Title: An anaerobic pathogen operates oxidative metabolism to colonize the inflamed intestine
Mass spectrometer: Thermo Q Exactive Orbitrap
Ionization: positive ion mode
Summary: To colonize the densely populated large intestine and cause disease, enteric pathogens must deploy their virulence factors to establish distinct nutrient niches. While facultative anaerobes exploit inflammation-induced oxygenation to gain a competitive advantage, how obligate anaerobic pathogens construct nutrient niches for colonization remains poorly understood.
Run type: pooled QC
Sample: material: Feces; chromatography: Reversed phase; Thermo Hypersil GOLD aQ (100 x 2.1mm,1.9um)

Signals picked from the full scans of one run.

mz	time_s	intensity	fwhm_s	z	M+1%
158.9614	1607	1.3e6	2	-	-
113.9636	1607	1.1e6	2	-	-
84.0813	1608	5.9e6	1	1	0
118.0862	1609	2.5e6	2	-	-
84.0812	1610	6.3e6	2	-	-
84.0812	1610	5.9e6	1	-	-
84.0812	1611	6.3e6	2	-	-
141.9587	1612	1.3e6	4	-	-
84.0812	1613	5.9e6	1	-	-
158.9614	1613	1.4e6	4	-	-
159.9692	1613	8.0e5	2	1	2
98.5122	1613	4.4e6	3	1	0
113.9636	1613	3.3e6	2	1	2
141.9587	1613	3.0e6	2	1	3
182.9852	1613	2.6e6	6	1	5
199.9753	1613	1.0e6	1	1	5
110.0200	1613	9.3e5	4	-	-
84.0812	1613	6.6e6	3	-	-
89.5071	1613	1.0e6	4	-	-
98.5122	1613	3.8e6	2	1	0
113.9637	1614	2.6e6	1	1	3
98.5122	1614	3.4e6	2	-	-
84.0812	1615	6.0e6	3	-	-
98.5122	1615	2.8e6	1	-	-
158.9614	1616	1.4e6	2	-	-
84.0812	1617	6.1e6	1	-	-
98.5122	1617	2.9e6	3	-	-
113.9636	1617	2.2e6	2	-	-
141.9587	1617	2.1e6	2	-	-
84.0812	1617	6.1e6	1	-	-
118.0862	1618	2.5e6	1	-	-
118.0862	1619	2.7e6	2	-	-
84.0812	1620	6.3e6	3	-	-
158.9614	1620	1.3e6	4	-	-
84.0812	1622	6.1e6	2	-	-
98.5122	1622	1.8e6	2	-	-
98.5122	1623	2.0e6	2	-	-
141.9587	1624	1.5e6	2	-	-
158.9614	1624	1.3e6	4	-	-
84.0812	1625	6.2e6	2	-	-
